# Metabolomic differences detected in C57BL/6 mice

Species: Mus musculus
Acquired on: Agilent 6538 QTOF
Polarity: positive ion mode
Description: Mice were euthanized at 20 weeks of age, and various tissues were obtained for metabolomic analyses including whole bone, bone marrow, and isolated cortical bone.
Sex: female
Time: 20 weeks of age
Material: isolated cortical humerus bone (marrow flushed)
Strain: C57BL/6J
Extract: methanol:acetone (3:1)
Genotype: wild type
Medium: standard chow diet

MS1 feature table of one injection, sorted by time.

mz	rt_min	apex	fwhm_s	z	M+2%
107.070	7.13	1.7e3	46	-	-
976.474	7.13	1.6e3	7	-	-
317.023	7.13	1.5e3	20	-	-
522.825	7.15	1.1e4	5	-	-
562.294	7.15	1.0e4	7	-	-
260.656	7.15	1.0e4	8	-	-
745.010	7.15	9.8e3	5	-	-
656.462	7.15	9.6e3	7	1	-
626.342	7.15	9.2e3	8	2	-
1070.658	7.15	9.0e3	7	1	-
157.515	7.15	8.5e3	7	-	-
589.314	7.15	8.3e3	10	-	-
584.276	7.15	8.1e3	5	-	-
252.954	7.15	7.9e3	10	-	-
624.289	7.15	7.4e3	8	1	-
1043.644	7.15	6.8e3	5	-	-
445.263	7.15	6.5e3	10	-	-
504.836	7.15	6.1e3	7	-	-
280.073	7.15	6.0e3	15	-	-
313.029	7.15	5.3e3	15	-	-
599.267	7.15	4.2e3	8	-	-
750.992	7.15	3.9e3	4	-	-
550.326	7.15	3.6e3	5	-	-
1002.667	7.15	3.5e3	5	-	-
1045.641	7.15	3.5e3	4	-	-
282.014	7.15	3.4e3	16	-	-
640.310	7.15	3.3e3	7	-	-
684.494	7.15	3.3e3	7	-	-
997.679	7.15	3.1e3	4	-	-
1139.570	7.15	3.1e3	5	-	-
788.505	7.15	2.4e3	5	-	-
620.247	7.15	2.2e3	14	-	-
254.954	7.15	2.2e3	7	-	-
357.248	7.15	2.0e3	7	-	-
574.249	7.18	8.6e3	8	1	-
493.337	7.18	5.4e3	5	-	-
253.164	7.18	5.1e3	8	-	-
983.669	7.18	4.8e3	5	-	-
577.278	7.18	4.1e3	15	-	-
726.361	7.18	3.9e3	5	-	-
267.642	7.18	3.7e3	16	-	-
310.028	7.18	3.5e3	16	-	-
317.624	7.18	3.3e3	7	-	-
425.224	7.18	3.0e3	7	-	-
636.251	7.18	2.5e3	7	-	-
158.512	7.18	2.4e3	10	-	-
178.916	7.18	2.3e3	23	-	-
605.284	7.18	2.1e3	8	-	-
647.272	7.18	2.0e3	5	-	-
490.321	7.20	5.6e3	5	-	-
1077.518	7.22	3.6e3	11	1	-
166.128	7.22	3.1e3	10	-	-
106.062	7.22	1.4e3	27	-	-
476.307	7.25	4.9e3	8	-	-
186.100	7.25	3.8e3	30	-	-
123.962	7.25	3.6e3	11	-	-
177.918	7.25	2.7e3	84	-	-
180.904	7.25	1.9e3	26	-	-
146.064	7.27	1.0e4	14	-	-
560.341	7.27	9.2e3	7	-	-
164.925	7.27	6.7e3	23	-	-
176.113	7.27	4.9e3	10	-	-
384.114	7.27	3.7e3	11	-	-
554.413	7.27	3.4e3	7	-	-
197.920	7.27	3.0e3	7	-	-
250.873	7.27	2.0e3	20	-	-
198.968	7.27	1.7e3	27	-	-
583.318	7.27	1.5e3	5	-	-
134.891	7.29	8.1e3	180	-	-
133.036	7.29	6.1e3	14	-	-
219.080	7.29	2.9e3	23	-	-
162.894	7.29	2.3e3	16	-	-
160.947	7.29	1.7e3	22	-	-
237.076	7.29	1.4e3	5	-	-
101.962	7.31	7.6e3	12	-	-
637.330	7.31	1.4e3	11	-	-
179.913	7.31	1.3e3	26	-	-
648.352	7.34	5.6e3	7	2	-
550.253	7.34	5.2e3	11	-	-
188.876	7.34	3.0e3	15	-	-
615.345	7.34	2.1e3	7	1	-
645.875	7.34	2.0e3	8	-	-
161.101	7.34	1.9e3	72	-	-
158.092	7.34	1.6e3	11	-	-
257.119	7.34	1.5e3	16	-	-
782.559	7.34	1.4e3	46	-	-
526.378	7.36	3.5e3	7	1	-
439.900	7.36	3.3e3	7	-	-
197.099	7.36	3.1e3	20	-	-
154.899	7.36	3.0e3	87	-	-
548.362	7.36	2.8e3	8	-	-
182.958	7.36	1.8e3	44	-	-
295.147	7.36	1.6e3	16	-	-
166.133	7.38	3.1e3	8	-	-
512.365	7.38	1.5e3	7	-	-
139.104	7.40	4.6e3	34	-	-
193.928	7.43	5.7e3	61	-	-
725.546	7.43	1.4e3	33	-	-
195.929	7.45	4.2e3	14	-	-
117.957	7.45	2.5e3	75	-	-
301.188	7.47	7.3e3	11	2	-
123.962	7.47	5.2e3	50	-	-
166.128	7.47	4.1e3	105	-	-
139.984	7.47	1.9e3	109	-	-
526.306	7.47	1.7e3	22	-	-
601.363	7.50	9.7e3	7	1	31
102.951	7.50	7.9e3	109	-	-
175.915	7.50	7.3e3	196	-	-
302.185	7.50	3.3e3	7	-	-
114.088	7.50	1.5e3	54	-	-
111.940	7.52	6.8e3	14	-	-
301.182	7.52	5.9e3	10	-	-
114.955	7.52	5.2e3	166	-	-
556.388	7.52	3.7e3	7	-	-
285.271	7.52	1.8e3	16	-	-
520.331	7.52	1.6e3	10	-	-
670.365	7.54	3.8e3	7	2	-
454.572	7.54	3.6e3	5	3	-
678.357	7.54	1.4e3	5	-	-
245.967	7.54	1.4e3	33	-	-
141.953	7.56	4.4e3	49	-	-
143.991	7.56	2.4e3	12	-	-
116.951	7.59	2.2e3	16	-	-
149.935	7.59	1.7e3	23	-	-
380.103	7.59	1.4e3	12	-	-
217.103	7.61	4.3e3	15	-	-
250.878	7.61	2.1e3	12	-	-
115.960	7.63	6.2e3	56	-	-
226.152	7.63	2.4e3	112	-	-
295.188	7.63	1.3e3	27	-	-
204.884	7.65	3.8e3	133	-	-
221.108	7.65	1.4e3	12	-	-
289.155	7.68	1.9e3	44	-	-
305.148	7.68	1.7e3	18	-	-
159.965	7.68	1.6e3	49	-	-
200.034	7.70	4.0e3	57	-	-
198.125	7.70	2.4e3	22	-	-
263.104	7.70	1.6e3	48	-	-
272.873	7.70	1.5e3	10	-	-
291.994	7.70	1.3e3	29	-	-
536.238	7.72	4.8e3	15	2	-
469.252	7.72	2.7e3	11	3	-
112.083	7.72	2.5e3	53	-	-
133.036	7.72	1.9e3	11	-	-
121.964	7.72	1.8e3	60	-	-
192.864	7.72	1.3e3	5	-	-
217.097	7.75	4.8e3	11	-	-
231.905	7.75	2.3e3	11	-	-
171.091	7.75	1.4e3	15	-	-
242.126	7.77	2.3e3	18	-	-
116.970	7.77	2.3e3	20	-	-
184.883	7.77	2.0e3	35	-	-
1049.487	7.77	1.7e3	14	1	-
283.031	7.77	1.6e3	44	-	-
544.224	7.77	1.5e3	10	-	-
1049.317	7.77	1.4e3	18	-	-
133.924	7.79	9.0e3	72	-	-
152.901	7.79	7.0e3	189	-	-
139.100	7.79	3.3e3	27	-	-
238.997	7.79	2.5e3	33	-	-
103.053	7.79	1.9e3	25	-	-
221.102	7.81	1.4e3	11	-	-
107.056	7.81	1.3e3	11	-	-
376.093	7.84	5.6e3	14	-	-
227.111	7.84	1.9e3	40	-	-
1049.062	7.84	1.6e3	20	-	-
126.101	7.86	6.1e3	59	-	-
191.072	7.86	5.6e3	40	-	-
189.154	7.88	4.2e3	31	-	-
185.058	7.88	3.8e3	40	-	-
217.103	7.88	3.8e3	10	-	-
484.256	7.88	3.0e3	11	-	-
140.919	7.88	2.3e3	20	-	-
215.119	7.88	1.9e3	72	-	-
166.003	7.88	1.5e3	11	-	-
1048.813	7.88	1.4e3	29	-	-
111.073	7.90	1.0e4	46	-	-
126.965	7.90	8.5e3	12	-	-
147.108	7.90	8.2e3	38	-	-
153.060	7.90	5.4e3	20	-	-
178.884	7.90	2.2e3	37	-	-
104.954	7.90	2.0e3	23	-	-
214.136	7.90	1.7e3	40	-	-
189.158	7.93	4.0e3	15	-	-
197.920	7.93	1.8e3	18	-	-
212.100	7.95	5.0e3	45	-	-
104.951	7.95	2.3e3	38	-	-
193.923	7.97	5.4e3	19	-	-
248.049	7.97	1.7e3	22	-	-
168.111	7.99	6.1e3	59	-	-
120.964	7.99	5.3e3	93	-	-
125.984	7.99	3.8e3	104	-	-
285.089	7.99	3.6e3	48	-	-
153.064	8.02	5.2e3	29	-	-
129.098	8.02	2.0e3	69	-	-
260.022	8.02	1.7e3	18	-	-
140.915	8.02	1.5e3	7	-	-
232.886	8.02	1.5e3	148	-	-
289.155	8.02	1.5e3	30	-	-
143.995	8.04	4.6e3	131	-	-
